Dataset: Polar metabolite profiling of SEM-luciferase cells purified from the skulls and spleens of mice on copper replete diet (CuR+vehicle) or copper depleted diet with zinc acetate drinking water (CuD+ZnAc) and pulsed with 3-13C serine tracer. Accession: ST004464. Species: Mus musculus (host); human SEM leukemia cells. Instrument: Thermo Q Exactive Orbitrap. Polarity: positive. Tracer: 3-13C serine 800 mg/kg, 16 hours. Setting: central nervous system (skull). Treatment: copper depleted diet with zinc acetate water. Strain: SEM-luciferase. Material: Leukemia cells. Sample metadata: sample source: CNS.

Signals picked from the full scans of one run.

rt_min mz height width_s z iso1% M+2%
0.05 74.096 2.3e7 6 - - -
0.78 124.086 1.2e7 4 1 6 -
0.91 74.096 1.5e7 13 - - -
0.93 128.953 4.1e6 50 - - -
0.93 98.071 1.7e6 5 - - -
1.05 85.076 1.9e6 5 - - -
1.11 144.927 2.0e6 84 - - -
1.13 74.096 1.3e7 22 - - -
1.15 98.071 1.6e6 5 - - -
1.21 124.086 7.4e6 7 - - -
1.26 128.953 4.7e6 35 - - -
1.42 74.096 1.0e7 5 - - -
1.46 124.086 5.8e6 8 - - -
1.65 904.562 4.7e6 9 1 47 20
1.65 790.529 2.4e6 8 1 46 -
1.65 788.513 2.1e6 8 1 56 -
1.65 836.515 2.1e6 8 1 58 -
1.65 812.514 1.8e6 8 1 58 -
1.67 124.086 1.2e7 5 - - -
1.67 902.547 1.8e6 9 1 53 -
1.67 85.076 1.7e6 6 - - -
1.67 98.071 1.7e6 9 - - -
1.69 902.366 1.9e6 10 1 57 15
1.75 768.558 7.9e6 34 1 48 -
1.75 74.096 6.7e6 8 - - -
1.75 833.557 5.4e6 34 - - -
1.75 766.505 3.0e6 37 - - -
1.75 772.552 1.9e6 33 1 48 -
1.77 854.539 2.6e6 28 1 60 -
1.77 781.525 2.0e6 39 - - -
1.77 856.554 1.9e6 31 1 64 -
1.79 834.568 9.8e6 34 1 49 -
1.79 836.585 7.7e6 31 1 49 -
1.79 796.588 7.6e6 34 1 51 20
1.79 557.161 4.4e6 26 1 33 -
1.79 838.600 3.4e6 36 - - -
1.79 858.570 2.4e6 30 1 48 -
1.79 745.560 1.7e6 29 - - -
1.79 792.558 1.7e6 28 1 58 -
1.79 87.397 1.6e6 9 - - -
1.81 760.552 9.8e7 33 1 47 13
1.81 786.568 7.4e7 33 1 47 -
1.81 810.568 5.1e7 33 1 50 28
1.81 758.537 4.3e7 33 1 52 -
1.81 782.537 4.3e7 33 1 53 -
1.81 784.552 3.8e7 33 1 48 -
1.81 732.520 3.8e7 32 1 43 18
1.81 788.583 3.5e7 55 - - -
1.81 808.553 3.3e7 33 1 49 -
1.81 703.541 1.9e7 26 1 47 17
1.81 806.537 1.5e7 32 1 50 -
1.81 832.553 1.0e7 33 - - -
1.81 794.573 6.1e6 32 1 50 -
1.81 756.521 5.8e6 29 1 51 -
1.81 706.504 5.2e6 29 1 49 14
1.81 746.572 4.4e6 32 1 50 -
1.81 830.537 4.3e6 26 1 53 -
1.81 730.504 4.2e6 31 1 45 -
1.81 84.508 3.1e6 32 - - -
1.81 766.542 2.8e6 32 1 49 -
1.81 772.589 2.6e6 33 1 45 -
1.81 84.507 2.4e6 32 - - -
1.81 87.399 2.3e6 31 - - -
1.81 724.494 2.1e6 57 1 50 -
1.81 804.520 1.7e6 54 1 66 -
1.81 774.567 1.7e6 33 1 49 -
1.81 420.309 1.7e6 25 - - -
1.81 87.398 1.6e6 34 - - -
1.83 421.294 7.5e6 22 1 24 -
1.83 311.173 4.0e6 18 1 24 -
1.83 718.540 3.7e6 31 1 44 22
1.83 780.521 3.7e6 36 - - -
1.83 356.226 3.5e6 14 1 23 -
1.83 434.287 2.7e6 24 - - -
1.83 746.535 2.4e6 34 1 58 16
1.85 393.266 1.5e7 22 1 23 3
1.85 744.556 3.2e6 33 - - -
1.85 704.491 1.9e6 29 - - -
1.85 839.604 1.6e6 31 - - -
1.86 376.240 7.0e6 23 1 24 -
1.86 768.521 4.8e6 71 1 44 -
1.86 449.322 4.2e6 28 1 31 -
1.86 701.525 3.2e6 24 - - -
1.86 752.526 3.1e6 78 1 49 22
1.86 744.520 2.6e6 60 - - -
1.90 98.071 1.6e6 13 - - -
1.92 789.587 1.6e7 34 1 27 -
1.92 124.086 8.3e6 11 - - -
1.92 468.945 3.4e6 30 1 20 10
1.92 442.011 2.2e6 24 1 20 -
1.92 85.076 2.1e6 10 - - -
1.92 473.980 1.6e6 24 - - -
1.94 524.337 8.2e6 23 1 33 -
1.96 426.334 2.1e6 24 1 30 -
1.98 696.404 3.2e6 21 1 37 -
2.02 522.322 2.9e6 23 1 31 -
2.02 264.071 2.0e6 16 - - -
2.02 379.229 1.9e6 19 2 36 -
2.04 358.184 1.9e7 24 1 22 3
2.04 124.086 1.1e7 10 - - -
2.04 400.320 9.6e6 22 1 25 -
2.04 74.096 6.7e6 59 - - -
2.04 648.345 6.2e6 18 - - -
2.04 692.372 3.8e6 19 1 39 12
2.04 427.364 2.0e6 25 - - -
2.04 398.304 1.7e6 21 1 22 -
2.04 386.213 1.6e6 19 1 25 -
2.06 226.177 1.4e7 17 1 16 -
2.06 608.350 1.1e7 19 1 32 7
2.06 244.184 9.6e6 15 1 16 -
2.06 496.309 7.2e6 21 1 30 -
2.06 652.377 6.6e6 19 1 34 9
2.06 289.239 4.2e6 13 1 13 29
2.06 459.041 2.8e6 9 1 23 -
2.06 302.232 2.3e6 17 - - -
2.06 736.399 2.2e6 17 1 35 -
2.07 604.319 7.7e6 17 1 28 8
2.07 372.291 3.5e6 21 1 25 -
2.07 357.219 1.9e6 19 2 34 -
2.09 520.299 1.8e7 17 1 23 5
2.09 564.325 1.5e7 18 1 30 6
2.09 560.293 8.5e6 16 1 25 -
2.09 648.224 5.7e6 11 1 40 9
2.09 649.349 2.2e6 16 - - -
2.11 149.059 2.4e6 23 - - -
2.11 212.162 2.4e6 15 - - -
2.13 476.277 1.8e7 16 1 22 5
2.13 516.268 7.0e6 16 1 24 -
2.15 432.255 1.7e7 14 1 22 4
2.15 251.179 2.0e6 16 - - -
2.19 388.234 1.9e7 11 1 17 3
2.19 472.246 5.1e6 15 - - -
2.19 428.223 3.6e6 9 1 21 -
2.19 238.095 3.6e6 20 1 17 33
2.19 847.222 2.4e6 8 1 46 19
2.21 344.211 2.0e7 7 1 13 -
2.21 327.187 3.5e6 9 - - -
2.23 300.190 9.1e6 9 1 13 30
2.23 288.207 6.7e6 15 1 17 -
2.23 283.165 5.9e6 9 1 14 -
2.23 224.080 3.3e6 21 1 16 35
2.25 112.086 7.8e6 5 - - -
2.25 73.076 6.4e6 5 - - -
2.25 98.071 2.2e6 7 - - -
2.25 137.082 2.1e6 5 - - -
2.25 151.097 1.8e6 7 - - -
2.25 122.071 1.8e6 5 - - -
2.25 136.086 1.6e6 5 - - -
2.25 101.070 1.5e6 5 - - -
2.28 239.144 7.8e6 18 1 11 -
2.28 256.169 2.2e6 15 - - -
2.32 196.096 1.9e6 15 - - -
2.34 192.159 8.4e6 14 1 10 -
2.40 195.122 9.7e6 11 1 9 -
2.44 124.086 7.4e6 6 1 6 -
2.44 268.952 3.7e6 31 - - -
2.44 114.091 2.9e6 13 - - -
2.48 260.178 4.9e6 20 1 17 -
2.48 416.998 1.9e6 15 1 18 -
2.55 151.096 3.9e6 10 1 7 -
2.55 138.091 1.9e6 13 - - -
2.57 130.086 3.3e6 13 1 8 -
2.59 124.086 6.0e6 8 1 6 -
2.59 85.076 2.0e6 5 - - -
2.59 98.071 1.6e6 7 - - -
2.69 221.107 3.5e6 23 1 13 -
2.76 246.164 6.2e6 17 - - -
2.76 204.121 3.3e6 24 1 10 -
2.76 444.354 1.7e6 56 - - -
2.78 472.886 3.0e6 13 1 17 13
2.78 73.076 1.8e6 5 - - -
2.78 84.508 1.6e6 41 - - -
2.80 123.055 1.3e7 6 1 7 -
2.80 124.086 6.6e6 5 - - -
2.86 473.980 2.8e6 26 - - -
2.88 73.076 5.5e6 5 - - -
2.88 112.086 3.7e6 5 - - -
2.88 98.071 3.7e6 6 - - -
2.88 878.848 3.2e6 14 1 37 33
2.88 85.076 2.2e6 8 - - -
2.88 101.070 2.0e6 5 - - -
2.88 97.076 1.9e6 6 - - -
2.88 440.917 1.8e6 25 1 18 -
2.90 873.893 4.5e6 15 1 37 31
2.92 466.878 8.5e6 19 1 17 21
2.95 232.150 2.3e8 14 1 12 1
2.95 846.876 4.2e6 14 1 41 32
2.95 482.875 1.7e6 18 1 21 17
2.95 836.885 1.6e6 13 1 34 22
2.97 450.907 2.6e7 16 1 17 13
2.97 477.920 7.6e6 24 1 19 16
2.99 445.952 1.9e8 33 1 16 12
3.05 841.920 1.9e6 30 - - -
3.07 410.918 2.6e6 38 1 22 -
3.09 185.091 1.6e6 16 - - -
3.13 124.086 8.5e6 7 1 7 -
3.13 73.076 2.9e6 7 - - -
3.13 98.071 2.7e6 5 - - -
3.13 112.086 1.9e6 5 - - -
3.30 255.037 2.4e6 6 - - -
3.30 112.086 2.3e6 6 - - -
3.30 73.076 2.1e6 5 - - -
3.35 648.427 8.3e6 83 1 22 -
3.43 124.086 3.1e6 5 - - -
3.43 180.086 1.6e6 24 - - -
3.49 220.115 3.2e7 55 1 11 1
3.49 647.424 1.7e7 102 - - -
3.49 218.135 1.1e7 18 1 12 -
3.49 74.096 2.7e6 25 1 7 -
3.49 269.092 2.3e6 149 1 24 -
3.51 241.150 3.2e6 22 - - -
3.57 124.086 3.3e6 5 - - -
3.60 136.061 3.4e6 7 - - -
3.66 129.104 5.0e6 8 - - -
3.68 136.061 4.0e6 5 1 12 -
3.70 74.096 2.7e6 14 - - -
3.72 114.066 8.5e6 6 - - -
3.76 172.106 1.7e6 28 - - -
3.78 167.089 1.3e7 29 - - -
3.78 117.084 5.6e6 16 1 4 -
3.78 118.065 2.2e6 31 1 11 -
3.79 129.104 7.5e6 8 - - -
3.79 103.054 2.0e6 29 - - -
3.81 120.080 8.4e7 28 1 8 -
3.81 289.045 1.8e7 22 1 12 -
3.81 124.086 5.3e6 3 - - -
3.83 166.085 1.2e8 29 - - -
3.83 176.113 1.7e7 29 - - -
3.85 129.104 7.6e6 5 - - -
3.91 175.109 1.7e6 28 - - -
3.93 74.096 2.6e6 9 - - -
4.00 338.327 6.6e6 75 1 25 -
4.08 86.096 5.9e6 6 - - -
4.18 137.045 4.2e6 8 - - -
4.23 86.096 1.5e7 9 - - -
4.23 137.045 4.5e6 10 - - -
4.27 378.949 1.8e6 70 - - -
4.29 124.086 2.4e6 3 - - -
4.29 92.110 1.6e6 13 - - -
4.31 413.983 1.3e8 75 1 16 8
4.31 118.086 1.2e7 14 - - -
4.33 809.946 2.7e7 75 1 35 24
4.35 130.158 1.1e7 41 - - -
4.39 204.121 1.6e8 26 1 10 1
4.41 144.981 2.4e6 58 1 6 50
4.41 119.089 2.3e6 5 - - -
4.44 132.101 9.1e7 40 1 7 -
4.44 124.086 3.5e6 5 - - -
4.44 74.096 2.3e6 28 1 8 -
4.48 301.037 1.7e6 15 1 16 -
4.50 76.075 2.2e6 18 - - -
4.54 130.158 1.1e7 11 - - -
4.56 814.902 1.5e7 34 1 35 21
4.56 124.086 1.5e7 5 - - -
4.56 118.081 4.7e6 6 - - -
4.56 450.907 1.5e6 49 1 19 -
4.58 86.096 2.1e7 9 1 6 -
4.58 418.938 9.5e6 37 - - -
4.58 434.910 2.3e6 36 - - -
4.60 92.110 2.8e6 30 - - -
4.62 139.118 1.5e7 40 - - -
4.62 120.090 4.0e6 26 - - -
4.64 118.081 5.3e6 7 - - -
4.69 118.051 2.2e6 19 - - -
4.71 124.086 4.6e6 5 - - -
4.71 98.071 2.2e6 5 - - -
4.71 140.068 2.0e6 21 - - -
4.73 118.086 9.1e8 26 1 6 -
4.73 235.161 5.9e6 18 1 12 -
4.73 263.068 2.4e6 27 1 15 -
4.77 118.090 6.9e6 22 1 15 19
4.79 176.139 7.1e6 24 1 10 -
4.79 118.082 5.2e6 7 - - -
4.79 119.083 3.3e6 26 - - -
4.79 118.093 1.7e6 25 - - -
4.81 118.081 5.3e6 16 - - -
4.81 118.091 2.8e6 26 - - -
4.83 118.120 2.1e6 18 - - -
4.88 86.096 7.0e6 5 - - -
4.88 120.080 5.0e6 47 - - -
4.88 138.048 2.6e6 8 - - -
4.88 102.054 1.7e6 8 - - -
4.92 205.095 3.6e7 23 1 13 1
4.94 188.070 4.3e7 23 1 12 1
4.94 133.031 2.5e7 23 - - -
4.94 130.158 1.0e7 27 - - -
4.94 104.052 6.9e6 16 1 5 -
4.94 152.053 5.8e6 23 - - -
4.94 86.096 4.9e6 11 - - -
5.00 102.054 2.6e6 7 - - -
5.02 150.058 1.2e8 24 1 6 -
5.02 156.071 1.1e7 23 - - -
5.04 138.048 3.2e6 9 - - -
5.04 135.027 1.6e6 24 - - -
5.04 134.035 1.5e6 24 - - -
5.06 102.054 2.6e6 6 - - -
5.06 146.059 2.1e6 23 - - -
5.09 74.096 2.2e6 34 - - -
5.15 139.119 1.8e6 28 - - -
5.25 116.070 3.0e6 11 - - -
5.30 120.065 3.5e6 46 1 5 4
5.34 131.162 2.1e6 21 - - -
5.36 102.055 3.9e6 21 1 5 -
5.40 130.158 2.3e7 26 - - -
5.52 148.096 4.3e6 23 1 7 -
5.53 104.070 2.5e6 21 1 5 -
5.61 130.086 6.1e6 20 - - -
5.61 74.096 2.4e6 29 - - -
5.76 88.112 2.4e6 83 - - -
5.78 72.081 1.1e7 12 1 5 -
5.78 124.100 3.0e6 24 - - -
5.78 178.122 1.9e6 52 1 13 -
5.86 241.150 4.6e6 25 - - -
5.88 836.886 1.9e6 26 - - -
5.92 102.127 1.6e7 15 1 6 -
5.94 116.066 2.9e6 11 - - -
5.98 116.074 3.5e6 28 1 9 60
5.98 117.067 1.7e6 11 - - -
5.99 72.081 5.2e6 15 - - -
5.99 158.153 5.1e6 29 1 11 -
6.01 116.070 4.9e8 29 1 6 -
6.01 70.065 9.6e6 20 1 7 -
6.01 122.084 8.8e6 26 - - -
6.07 116.066 3.5e6 21 - - -
6.09 230.182 8.6e6 20 1 14 -
6.09 116.067 3.1e6 11 - - -
6.15 478.145 2.7e6 16 2 45 -
6.17 229.150 2.3e6 21 1 11 -
6.17 194.047 2.1e6 14 1 9 -
6.19 116.074 3.3e6 26 - - -
6.19 146.117 2.8e6 5 - - -
6.20 378.120 1.3e7 17 1 17 -
6.20 88.112 6.3e6 13 - - -
6.20 145.099 2.8e6 5 - - -
6.22 74.096 3.5e6 23 - - -
6.24 263.068 6.5e7 20 1 11 2
6.24 170.092 4.5e7 15 1 7 1
6.24 321.115 1.7e6 24 - - -
6.26 245.059 2.1e7 20 1 10 2
6.26 123.044 1.3e7 15 1 7 -
6.26 119.049 6.8e6 9 - - -
6.26 90.091 1.8e6 15 - - -
6.28 182.080 1.3e8 15 1 10 1
6.28 136.075 3.2e7 14 1 1 -
6.28 147.043 7.4e6 13 1 9 -
6.28 176.139 4.1e6 51 1 10 -
6.28 174.084 3.4e6 14 - - -
6.28 444.124 3.4e6 13 - - -
6.28 137.078 3.0e6 13 - - -
6.28 118.065 1.6e6 15 - - -
6.30 165.054 3.2e7 14 1 10 1
6.30 192.108 1.6e7 15 - - -
6.30 145.099 3.6e6 8 - - -
6.32 285.048 1.0e7 17 1 11 2
6.32 115.039 2.8e6 21 1 6 -
6.36 74.096 3.5e6 9 - - -
6.38 113.107 2.0e6 93 1 9 -
6.40 124.086 4.3e6 6 1 9 -
6.41 162.104 2.1e6 10 - - -
6.41 111.091 1.6e6 103 - - -
6.43 117.073 6.9e6 8 - - -
6.43 280.127 1.9e6 83 - - -
6.43 371.094 1.7e6 17 1 20 -
6.45 162.112 3.7e8 21 1 8 -
6.45 160.133 2.1e6 23 - - -
6.47 122.084 1.8e6 44 - - -
6.51 146.117 7.1e7 22 1 8 -
6.51 162.119 2.2e6 22 - - -
6.51 164.115 2.2e6 20 1 8 -
6.59 721.473 1.7e6 95 - - -
6.61 88.112 1.4e7 34 1 6 -
6.63 385.109 9.9e6 18 1 18 4
6.68 444.354 2.5e6 78 - - -
6.70 647.424 6.1e6 82 - - -
6.70 175.107 3.1e6 18 1 9 -
6.76 166.052 9.1e6 18 1 7 5
6.80 810.102 2.1e6 20 - - -
6.82 104.070 8.0e6 10 1 5 -
6.86 276.135 4.5e6 16 1 14 -
6.87 247.052 6.6e7 33 1 6 -
6.87 318.991 2.5e7 22 1 11 8
6.87 269.032 1.6e7 32 1 8 -
6.87 322.998 4.5e6 23 1 7 9
6.87 362.104 3.5e6 18 1 16 -
6.87 285.004 1.9e6 23 - - -
6.89 173.020 3.6e6 33 - - -
6.89 98.984 2.2e6 32 - - -
6.95 648.428 2.7e6 79 - - -
6.97 104.070 4.1e6 8 - - -
6.97 192.049 3.5e6 28 - - -
6.97 122.081 2.7e6 20 - - -
7.05 130.158 7.5e6 68 - - -
7.14 333.022 2.4e6 35 - - -
7.20 292.000 8.7e6 36 1 9 -
7.26 332.061 2.7e6 14 - - -
7.26 247.134 2.0e6 22 1 10 -
7.32 235.088 8.1e7 15 1 9 1
7.32 148.096 2.6e6 22 1 10 -
7.32 252.138 1.6e6 17 - - -
7.33 204.042 2.2e6 79 1 13 -
